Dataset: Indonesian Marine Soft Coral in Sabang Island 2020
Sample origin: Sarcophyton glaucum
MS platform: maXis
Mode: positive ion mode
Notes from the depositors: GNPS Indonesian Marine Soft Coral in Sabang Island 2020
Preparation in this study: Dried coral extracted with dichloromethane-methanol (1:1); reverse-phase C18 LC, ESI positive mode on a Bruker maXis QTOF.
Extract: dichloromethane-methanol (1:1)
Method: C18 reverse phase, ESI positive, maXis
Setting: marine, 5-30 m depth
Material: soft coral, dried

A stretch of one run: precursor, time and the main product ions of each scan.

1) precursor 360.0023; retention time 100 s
strong, 50-100% at m/z 105.0456 119.0594 133.0776 145.0789 159.0966 183.0977 253.1815 357.1940 358.1983.
medium, 10-50% at m/z 163.0908 197.1157 199.1286 211.1303 299.1996.

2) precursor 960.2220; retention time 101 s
strong, 50-100% at m/z 339.1842 341.1994 644.0108.
medium, 10-50% at m/z 340.1886 342.2019 645.0148.
weak, 0-10% at m/z 325.1991 337.1669 338.1704 343.2145 357.1915.

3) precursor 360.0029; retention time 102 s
strong, 50-100% at m/z 119.0609 131.0618 133.0794 143.0636 157.0793 183.0983 197.1141 253.1824 299.1890 357.1948 358.1984.
medium, 10-50% at m/z 135.0944 145.0793 199.1311.

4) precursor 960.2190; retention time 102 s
strong, 50-100% at m/z 339.1839 341.1989 644.0084.
medium, 10-50% at m/z 337.1687 340.1867 342.2024 645.0109.
weak, 0-10% at m/z 343.2249 357.1977.

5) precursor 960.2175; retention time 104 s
strong, 50-100% at m/z 339.1846 341.1997 644.0109.
medium, 10-50% at m/z 340.1890 342.2005.
weak, 0-10% at m/z 337.1660 343.2173 357.1980 645.0067.

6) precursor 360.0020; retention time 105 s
strong, 50-100% at m/z 121.0768 131.0636 133.0767 143.0636 147.0952 159.0961 169.0813 183.0993 197.1167 199.1305 223.1351 253.1813 299.1865 357.1929.

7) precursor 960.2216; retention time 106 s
strong, 50-100% at m/z 339.1839 341.1987 644.0089.
medium, 10-50% at m/z 337.1687 340.1892 342.2027.
weak, 0-10% at m/z 343.2151 357.1936 645.0211.

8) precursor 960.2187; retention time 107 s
strong, 50-100% at m/z 339.1856 341.1986 644.0106.
medium, 10-50% at m/z 337.1674 340.1878 342.2022.
weak, 0-10% at m/z 325.2037 343.2141 357.2039 645.0057.

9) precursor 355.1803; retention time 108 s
strong, 50-100% at m/z 355.1788.
medium, 10-50% at m/z 353.1989.
weak, 0-10% at m/z 90.9492 93.0450 157.0808 159.0946 163.0928 168.8581 189.1145 199.1238 220.9207 313.1933.

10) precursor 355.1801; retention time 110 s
strong, 50-100% at m/z 355.1789.
medium, 10-50% at m/z 143.0654 353.2001.
weak, 0-10% at m/z 93.0436 109.0386 145.0778 209.1142 270.0666 295.1874 312.9053 353.1645.

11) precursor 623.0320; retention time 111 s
strong, 50-100% at m/z 540.0043 623.0316.
medium, 10-50% at m/z 393.9641 413.9710 415.9660 455.9832 475.9904 477.9866 558.0156.
weak, 0-10% at m/z 289.9315 331.9442 351.9521 457.9805 541.0068.

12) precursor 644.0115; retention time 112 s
strong, 50-100% at m/z 327.2196.
medium, 10-50% at m/z 325.2038 326.2083 328.2222 339.1846 341.2005 602.0284 644.0074.
weak, 0-10% at m/z 340.1814 342.2014 343.2114.

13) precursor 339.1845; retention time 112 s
strong, 50-100% at m/z 339.1858.
weak, 0-10% at m/z 125.0739 135.0932 156.0751 176.9411 209.0531 288.9506 337.1573.

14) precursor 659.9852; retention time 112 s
strong, 50-100% at m/z 339.1834 341.1990.
medium, 10-50% at m/z 325.2028 327.2212 340.1862 342.2054 343.2170 344.2196 353.2032 355.1808 356.1837 357.1959.
weak, 0-10% at m/z 328.2255 354.2054.

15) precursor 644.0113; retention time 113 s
strong, 50-100% at m/z 327.2180.
medium, 10-50% at m/z 325.2042 328.2239 339.1861 341.1986 602.0213 644.0084.
weak, 0-10% at m/z 326.2088 329.2339 340.1877 342.2073 637.9707.

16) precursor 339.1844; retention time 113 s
strong, 50-100% at m/z 339.1837.
weak, 0-10% at m/z 107.0611 111.0532 117.0475 121.0724 159.0588 162.1078 163.1157.

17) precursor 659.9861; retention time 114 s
strong, 50-100% at m/z 341.2015.
medium, 10-50% at m/z 325.2044 327.2218 339.1819 340.1884 342.2033 343.2168 355.1781 357.1960.
weak, 0-10% at m/z 328.2223 345.2308 353.2046 356.1858 602.0271.

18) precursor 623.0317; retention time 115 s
strong, 50-100% at m/z 540.0044 623.0314.
medium, 10-50% at m/z 393.9645 413.9706 455.9833 475.9898 477.9858 558.0154.
weak, 0-10% at m/z 289.9320 331.9449 351.9516 415.9660 457.9799 541.0061.

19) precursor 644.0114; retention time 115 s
strong, 50-100% at m/z 325.2040 327.2222 644.0098.
medium, 10-50% at m/z 326.2074 328.2227 339.1828 340.1863 341.1994 602.0244.
weak, 0-10% at m/z 329.2031 329.2405 342.2045 343.2163.

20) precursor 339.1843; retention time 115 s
strong, 50-100% at m/z 339.1822.
medium, 10-50% at m/z 109.0761 337.1674.
weak, 0-10% at m/z 119.0605 121.0767 171.1078 178.9156 281.1799.

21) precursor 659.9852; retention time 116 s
strong, 50-100% at m/z 341.1999.
medium, 10-50% at m/z 327.2216 339.1841 340.1884 342.2031 343.2151 355.1810 357.1968 359.2138.
weak, 0-10% at m/z 325.2056 328.2164 344.2154 354.2046 356.1891.

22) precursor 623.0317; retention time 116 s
strong, 50-100% at m/z 540.0043 623.0316.
medium, 10-50% at m/z 393.9642 413.9710 415.9660 455.9830 475.9895 477.9864 541.0073 558.0148.
weak, 0-10% at m/z 289.9324 331.9446 351.9526 457.9783.

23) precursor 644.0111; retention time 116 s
strong, 50-100% at m/z 327.2195.
medium, 10-50% at m/z 325.2038 326.2067 328.2233 339.1828 340.1899 341.1978 602.0240 644.0140.
weak, 0-10% at m/z 342.2043 355.1802 622.0256.

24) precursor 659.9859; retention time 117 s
strong, 50-100% at m/z 339.1830 341.1987.
medium, 10-50% at m/z 327.2169 340.1860 342.2043 343.2134 355.1793 355.2139 356.1835 357.1936.
weak, 0-10% at m/z 344.2162 345.2277 353.2006 359.2156.

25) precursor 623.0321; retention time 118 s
strong, 50-100% at m/z 540.0040 623.0319.
medium, 10-50% at m/z 393.9649 413.9721 415.9669 455.9830 475.9911 477.9857 541.0072 558.0153.
weak, 0-10% at m/z 289.9319 331.9447 351.9521 457.9782.

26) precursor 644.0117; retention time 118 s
strong, 50-100% at m/z 327.2209.
medium, 10-50% at m/z 325.2053 326.2047 328.2223 339.1822 341.2012 602.0171 644.0135.
weak, 0-10% at m/z 337.1671 342.2019 343.2124.

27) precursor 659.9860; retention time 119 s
strong, 50-100% at m/z 339.1852 341.1984.
medium, 10-50% at m/z 325.2043 327.2221 340.1844 342.2019 343.2122 355.1799 355.2140 356.1817 357.1952 359.2128.
weak, 0-10% at m/z 328.2202 344.2198.

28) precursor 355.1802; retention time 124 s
strong, 50-100% at m/z 355.1800.
medium, 10-50% at m/z 327.1797 353.2035.
weak, 0-10% at m/z 90.9489 95.0586 105.0422 110.0399 123.0550 133.0785 137.0719 159.0610 159.0971 173.1141 225.1469.

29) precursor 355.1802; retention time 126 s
strong, 50-100% at m/z 355.1817.
medium, 10-50% at m/z 171.0953 353.2006.
weak, 0-10% at m/z 90.9485 121.0748 131.0600 133.0748 143.0649 159.0960 169.0810 198.8892 297.1345.

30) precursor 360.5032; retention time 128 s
strong, 50-100% at m/z 105.0443 119.0634 133.0772 135.0947 143.0652 145.0799 157.0798 159.0952 183.1010 197.1154 299.1867 358.2025.
medium, 10-50% at m/z 131.0595 301.2031.

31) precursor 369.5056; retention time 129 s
strong, 50-100% at m/z 109.0782 307.9885 318.9836 367.2132.
medium, 10-50% at m/z 135.0975 165.0698 171.0979 188.8987 309.2164.

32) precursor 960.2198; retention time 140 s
strong, 50-100% at m/z 339.1844 341.2014 644.0100.
medium, 10-50% at m/z 337.1709 340.1841 342.2005 343.2157 645.0071.
weak, 0-10% at m/z 325.2072 344.2195.

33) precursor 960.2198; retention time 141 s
strong, 50-100% at m/z 339.1852 341.1996 644.0112.
medium, 10-50% at m/z 337.1699 340.1868 342.2049 343.2139.
weak, 0-10% at m/z 325.2100 345.2367 357.1926 645.0111.

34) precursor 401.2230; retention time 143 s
strong, 50-100% at m/z 401.2250.
medium, 10-50% at m/z 105.0420 115.9350 339.1834 341.2026 343.2185 399.2114.
weak, 0-10% at m/z 133.9462 145.0782 159.0983 206.9126 236.9170 245.9256 383.1916.

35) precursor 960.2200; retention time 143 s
strong, 50-100% at m/z 339.1848 341.1998 644.0120.
medium, 10-50% at m/z 340.1891 342.2059 343.2167 645.0131.
weak, 0-10% at m/z 301.1707 337.1721 344.2249 355.1827 357.1969.

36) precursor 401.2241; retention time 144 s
strong, 50-100% at m/z 401.2235.
medium, 10-50% at m/z 115.9338 133.9475 339.1833 341.1997 343.2117 399.2043.
weak, 0-10% at m/z 107.0593 143.0622 171.0978 224.9231 247.9184 340.1930 373.9555.

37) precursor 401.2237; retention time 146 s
strong, 50-100% at m/z 401.2219.
medium, 10-50% at m/z 115.9350 133.9465 339.1826 341.2014 343.2148 399.2092.
weak, 0-10% at m/z 72.9074 93.0430 107.0594 174.0832 342.1992 397.9531 399.3202.

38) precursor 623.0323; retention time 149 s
strong, 50-100% at m/z 540.0044 623.0317.
medium, 10-50% at m/z 393.9643 413.9709 415.9667 455.9835 475.9908 477.9855 558.0155.
weak, 0-10% at m/z 289.9328 331.9444 351.9517 457.9784 541.0069.

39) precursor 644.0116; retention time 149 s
strong, 50-100% at m/z 325.2032 327.2206 644.0140.
medium, 10-50% at m/z 326.2090 328.2269 339.1860 340.1878 341.1985 342.2077 602.0248.
weak, 0-10% at m/z 323.1860 329.2275 389.1963 582.0285.

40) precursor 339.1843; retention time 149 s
strong, 50-100% at m/z 339.1850.
weak, 0-10% at m/z 121.0765 135.0925 145.0425 147.0974 159.0992 212.9885 309.1665 337.1689.

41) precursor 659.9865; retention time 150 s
strong, 50-100% at m/z 339.1849 341.1999.
medium, 10-50% at m/z 327.2183 340.1884 342.2039 343.2179 355.1824 356.1817 357.1933 359.2102.
weak, 0-10% at m/z 325.2063 344.2198 358.2002 602.0196.

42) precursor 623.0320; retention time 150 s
strong, 50-100% at m/z 540.0043 623.0316.
medium, 10-50% at m/z 393.9641 413.9710 415.9669 455.9830 475.9896 477.9859 541.0068 558.0147.
weak, 0-10% at m/z 289.9327 331.9455 351.9521 457.9785.

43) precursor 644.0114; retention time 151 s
strong, 50-100% at m/z 327.2196.
medium, 10-50% at m/z 325.2039 328.2220 339.1837 340.1854 341.1992 602.0197 644.0084.
weak, 0-10% at m/z 267.0729 326.2095 342.2048 343.2117 345.2297 622.0352.

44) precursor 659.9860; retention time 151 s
strong, 50-100% at m/z 339.1840 341.2001.
medium, 10-50% at m/z 325.2029 327.2204 340.1902 342.2048 343.2134 355.1813 355.2156 359.2117.
weak, 0-10% at m/z 343.1834 344.2163 356.2180 357.1967.

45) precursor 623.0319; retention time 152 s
strong, 50-100% at m/z 540.0037 623.0311.
medium, 10-50% at m/z 331.9446 393.9641 413.9703 415.9660 455.9840 475.9891 477.9858 558.0145.
weak, 0-10% at m/z 289.9311 351.9518 457.9787 541.0065.

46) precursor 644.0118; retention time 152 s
strong, 50-100% at m/z 325.2040 327.2211.
medium, 10-50% at m/z 326.2077 328.2249 339.1839 340.1880 341.1962 343.2084 602.0184 644.0122.
weak, 0-10% at m/z 323.1903 329.2314 337.1728 342.2009.

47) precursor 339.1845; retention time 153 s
strong, 50-100% at m/z 339.1839.
medium, 10-50% at m/z 149.1146.
weak, 0-10% at m/z 105.0465 121.0775 123.0573 146.0838 147.0938 151.0913 158.9960 159.0993 175.0883 181.0360 196.1109 258.9339.

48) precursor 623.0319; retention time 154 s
strong, 50-100% at m/z 540.0041 623.0313.
medium, 10-50% at m/z 331.9443 393.9642 413.9705 415.9678 455.9831 475.9896 477.9862 541.0068 558.0152.
weak, 0-10% at m/z 289.9334 351.9527 457.9789.

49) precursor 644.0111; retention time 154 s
strong, 50-100% at m/z 327.2201 644.0081.
medium, 10-50% at m/z 325.2031 328.2235 339.1885 340.1840 341.1996 342.2024 602.0225.
weak, 0-10% at m/z 326.2080 327.1807 329.2265 343.2119 603.0258.

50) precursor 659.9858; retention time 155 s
strong, 50-100% at m/z 339.1848 341.1993.
medium, 10-50% at m/z 327.2205 340.1948 342.2038 343.2151 345.2362 355.1809 357.1935 359.2131.
weak, 0-10% at m/z 325.2032 328.2241 344.2168 353.1990.

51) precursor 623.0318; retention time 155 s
strong, 50-100% at m/z 540.0046 623.0316.
medium, 10-50% at m/z 393.9638 413.9718 415.9673 455.9830 475.9900 477.9859 558.0158.
weak, 0-10% at m/z 289.9311 331.9448 351.9521 457.9799 541.0067.

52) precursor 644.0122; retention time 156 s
strong, 50-100% at m/z 327.2202 644.0092.
medium, 10-50% at m/z 325.2050 326.2056 328.2212 339.1869 341.1980 343.2178 602.0265.
weak, 0-10% at m/z 340.1869 342.2017 344.2213 355.1703 622.0404.

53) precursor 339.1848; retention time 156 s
strong, 50-100% at m/z 339.1848.
weak, 0-10% at m/z 108.0645 130.9857 133.0796 134.0888 143.0629 158.9137 159.0960 171.0952 185.1157 199.1319 226.9322 337.1690.

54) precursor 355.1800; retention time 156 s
strong, 50-100% at m/z 355.1802.
medium, 10-50% at m/z 353.1983.
weak, 0-10% at m/z 90.9502 133.0782 145.0794 161.1097 164.0910 171.0605 201.1117 211.1346 297.1336 310.8994 339.1786 353.1633.

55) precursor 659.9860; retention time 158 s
strong, 50-100% at m/z 339.1851 341.2009 343.2147.
medium, 10-50% at m/z 325.2050 327.2205 340.1872 342.2018 344.2188 345.2303 355.1812 357.2008.
weak, 0-10% at m/z 355.2201 356.1850 359.2135.

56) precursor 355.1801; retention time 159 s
strong, 50-100% at m/z 355.1793.
medium, 10-50% at m/z 133.0763 353.1968.
weak, 0-10% at m/z 84.9314 90.9495 95.0577 105.0453 117.0460 119.0620 121.0755 157.0806 163.0933 169.0799 197.1114.

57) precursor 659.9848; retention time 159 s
strong, 50-100% at m/z 339.1838 341.2003 343.2167.
medium, 10-50% at m/z 327.2216 340.1881 342.2030 344.2182 345.2289 353.2027 355.1802 357.1971.
weak, 0-10% at m/z 337.1684 356.1801 359.2093.

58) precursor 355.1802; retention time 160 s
strong, 50-100% at m/z 355.1809.
medium, 10-50% at m/z 353.1672 353.1977.
weak, 0-10% at m/z 93.0414 105.0436 117.0467 131.0622 149.0734 159.1007 160.9003 191.1251 264.9309 330.9088.

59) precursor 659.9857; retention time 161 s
strong, 50-100% at m/z 339.1848 341.1996 343.2156.
medium, 10-50% at m/z 340.1855 342.2042 344.2193 345.2293 355.1819.
weak, 0-10% at m/z 325.2029 337.1673 355.2209 356.1822 357.1955 602.0262.

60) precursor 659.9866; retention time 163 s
strong, 50-100% at m/z 339.1847 341.1992 343.2158.
medium, 10-50% at m/z 327.2195 340.1853 342.2042 345.2303 355.1808 357.1900.
weak, 0-10% at m/z 325.2062 337.1687 344.2212 355.2130 356.2211.

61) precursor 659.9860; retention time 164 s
strong, 50-100% at m/z 339.1845 341.2010.
medium, 10-50% at m/z 327.2187 340.1870 342.2048 343.2187 345.2335 355.1820 356.1801 359.2075.
weak, 0-10% at m/z 325.1999 343.1814 344.2191 357.1996.

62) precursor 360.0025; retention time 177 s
strong, 50-100% at m/z 133.0785 145.0773 159.0962 171.0991 183.0996 185.1158 211.1326 253.1822 357.1923 358.1929.
medium, 10-50% at m/z 105.0443 131.0598 157.0831 339.1885.

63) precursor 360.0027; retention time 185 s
strong, 50-100% at m/z 119.0616 131.0619 145.0795 147.0956 159.0954 169.0838 185.1134 187.1277 211.1302 225.1497 226.1551 299.1913 301.2041 357.1933.

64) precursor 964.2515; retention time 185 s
strong, 50-100% at m/z 343.2162.
medium, 10-50% at m/z 339.1846 341.1989 344.2186 345.2296 644.0114.
weak, 0-10% at m/z 325.2045 340.1886 342.2020 645.0101.

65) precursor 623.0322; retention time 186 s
strong, 50-100% at m/z 540.0044 623.0317.
medium, 10-50% at m/z 331.9448 393.9642 413.9704 415.9673 455.9833 475.9905 477.9861 558.0151.
weak, 0-10% at m/z 289.9309 351.9520 457.9798 541.0065.

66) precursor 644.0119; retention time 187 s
strong, 50-100% at m/z 325.2031 327.2194.
medium, 10-50% at m/z 326.2036 327.1886 328.2218 339.1822 340.1867 341.2027 342.2043 343.2149 602.0231 644.0122.
weak, 0-10% at m/z 329.2330 518.4993.

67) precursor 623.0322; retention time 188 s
strong, 50-100% at m/z 540.0042 623.0318.
medium, 10-50% at m/z 393.9642 413.9713 415.9671 455.9830 475.9896 477.9856 558.0148.
weak, 0-10% at m/z 289.9323 331.9448 351.9521 457.9772 541.0079.

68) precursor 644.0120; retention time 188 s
strong, 50-100% at m/z 327.2196.
medium, 10-50% at m/z 325.2048 328.2223 339.1870 341.1969 342.2034 343.2145 602.0214 644.0128.
weak, 0-10% at m/z 326.2094 327.1815 329.2317 340.1938 357.1922.

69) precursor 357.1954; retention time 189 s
strong, 50-100% at m/z 355.1799 357.1943.
medium, 10-50% at m/z 121.0781 131.0629 145.0817 159.0969 169.0835 177.0684 185.1159 197.1179 253.1849 355.2145.
weak, 0-10% at m/z 105.0440 143.0645.

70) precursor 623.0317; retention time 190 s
strong, 50-100% at m/z 540.0045 623.0317.
medium, 10-50% at m/z 393.9649 413.9720 415.9678 455.9834 475.9908 477.9858 558.0154.
weak, 0-10% at m/z 289.9319 331.9447 351.9525 457.9816 541.0063.

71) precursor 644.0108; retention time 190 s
strong, 50-100% at m/z 327.2202 644.0098.
medium, 10-50% at m/z 323.1918 325.2057 326.2081 328.2258 339.1860 341.1986 342.2079 343.2162 344.2285.
weak, 0-10% at m/z 280.2493 340.1837 345.2293.

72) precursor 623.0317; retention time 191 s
strong, 50-100% at m/z 540.0040 623.0316.
medium, 10-50% at m/z 393.9647 413.9704 415.9668 455.9828 475.9899 477.9858 541.0071 558.0150.
weak, 0-10% at m/z 289.9333 331.9446 351.9521 457.9793.

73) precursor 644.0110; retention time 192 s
strong, 50-100% at m/z 327.2198.
medium, 10-50% at m/z 325.2056 326.2115 328.2232 339.1835 341.1998 343.2158 602.0292 644.0110.
weak, 0-10% at m/z 327.1811 340.1906 342.2061 518.4819 520.5110.

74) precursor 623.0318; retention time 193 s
strong, 50-100% at m/z 540.0041 623.0314.
medium, 10-50% at m/z 393.9640 413.9701 415.9672 455.9835 475.9896 477.9851 541.0062 558.0153.
weak, 0-10% at m/z 289.9325 331.9450 351.9529 457.9785.

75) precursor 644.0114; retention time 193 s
strong, 50-100% at m/z 325.2014 327.2184 341.1998.
medium, 10-50% at m/z 326.2071 328.2217 339.1855 340.1882 342.2026 343.2175 345.2357 520.4980 602.0204 644.0125.
weak, 0-10% at m/z 344.2284.

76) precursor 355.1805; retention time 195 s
strong, 50-100% at m/z 355.1775.
medium, 10-50% at m/z 99.0167 107.0597 119.0603 220.9200 353.1656 353.2051.
weak, 0-10% at m/z 147.0940 157.0816 159.0983 162.0856 175.0913 189.0891 195.1006.

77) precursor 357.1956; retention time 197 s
strong, 50-100% at m/z 357.1948.
medium, 10-50% at m/z 119.0616 147.0959 169.0817 225.1505 355.1805 355.2173.
weak, 0-10% at m/z 81.0428 107.0614 143.0629 145.0794 155.0649 157.0802 159.0946.

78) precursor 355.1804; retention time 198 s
strong, 50-100% at m/z 355.1794.
medium, 10-50% at m/z 119.0626 159.0979 353.1973.
weak, 0-10% at m/z 95.0201 131.0651 135.0572 161.9875 167.0177 197.1132 218.1163 230.1260 253.1849 353.1593.

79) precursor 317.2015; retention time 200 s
strong, 50-100% at m/z 93.0425 105.0438 107.0596 119.0614 131.0623 133.0789 143.0642 145.0796 147.0949 157.0794 159.0973 171.0973 183.0982 197.1155.

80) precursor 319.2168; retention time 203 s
strong, 50-100% at m/z 93.0422 105.0439 107.0593 119.0615 131.0624 133.0770 143.0639 145.0791 147.0944 157.0811 159.0963 173.1127 183.0995.
medium, 10-50% at m/z 185.1152.

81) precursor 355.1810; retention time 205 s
strong, 50-100% at m/z 355.1792.
medium, 10-50% at m/z 327.1815 353.2034.
weak, 0-10% at m/z 93.0426 123.0569 131.0634 149.0739 157.0803 163.0091 171.0951 175.0909 181.0815 233.1001 339.1880.

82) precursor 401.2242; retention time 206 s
strong, 50-100% at m/z 401.2237.
medium, 10-50% at m/z 341.1974 343.2151.
weak, 0-10% at m/z 93.0419 107.0592 115.9335 133.0769 135.0944 142.0588 157.0780 177.1068 339.1841 342.2025 399.2061.

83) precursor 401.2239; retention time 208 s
strong, 50-100% at m/z 401.2235.
medium, 10-50% at m/z 341.2004 343.2163.
weak, 0-10% at m/z 93.0422 107.0590 115.9358 119.0629 125.0723 133.0775 149.0748 339.1844 342.2033 344.2226 399.2049.

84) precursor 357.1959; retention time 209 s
strong, 50-100% at m/z 355.1809 357.1940.
medium, 10-50% at m/z 95.0587 133.0777 143.0625 147.0936 171.0977 173.1133 197.1135 341.2015 355.2161.
weak, 0-10% at m/z 119.0618 183.0975 247.1120.

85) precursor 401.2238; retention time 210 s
strong, 50-100% at m/z 401.2238.
medium, 10-50% at m/z 341.1990 343.2141 399.2060.
weak, 0-10% at m/z 115.9351 131.0632 145.0822 171.0975 197.1144 291.1120 339.1862 340.1818 341.1510 342.2055.

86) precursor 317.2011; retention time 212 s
strong, 50-100% at m/z 93.0432 105.0440 107.0596 119.0615 131.0632 133.0779 143.0639 145.0791.
medium, 10-50% at m/z 121.0769 147.0956 157.0813 159.0968 171.0965 173.1132.

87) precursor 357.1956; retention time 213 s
strong, 50-100% at m/z 357.1954.
medium, 10-50% at m/z 355.1782 355.2151.
weak, 0-10% at m/z 119.0623 131.0619 133.0773 143.0629 145.0791 147.0953 155.0648 157.0811 173.1123 183.0993 185.1144.

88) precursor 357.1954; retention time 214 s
strong, 50-100% at m/z 357.1945.
medium, 10-50% at m/z 105.0429 119.0608 131.0638 133.0791 145.0785 355.1772 355.2186.
weak, 0-10% at m/z 129.0478 147.0966 159.0977 161.1132 169.0799 339.1801.

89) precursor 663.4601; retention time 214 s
strong, 50-100% at m/z 343.2157.
medium, 10-50% at m/z 341.2000 344.2193.

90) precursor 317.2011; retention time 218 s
strong, 50-100% at m/z 105.0440 107.0592 119.0612 121.0761 131.0617 133.0780 143.0629 145.0789 157.0783 159.0966 161.0746 171.0963.
medium, 10-50% at m/z 149.0760 173.1133.

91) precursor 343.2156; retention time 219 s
strong, 50-100% at m/z 343.2159.
medium, 10-50% at m/z 157.0811 341.1984.
weak, 0-10% at m/z 93.0449 95.0582 107.0584 109.0774 119.0590 121.0783 133.0776 145.0786 147.0930 171.0970 267.1997.
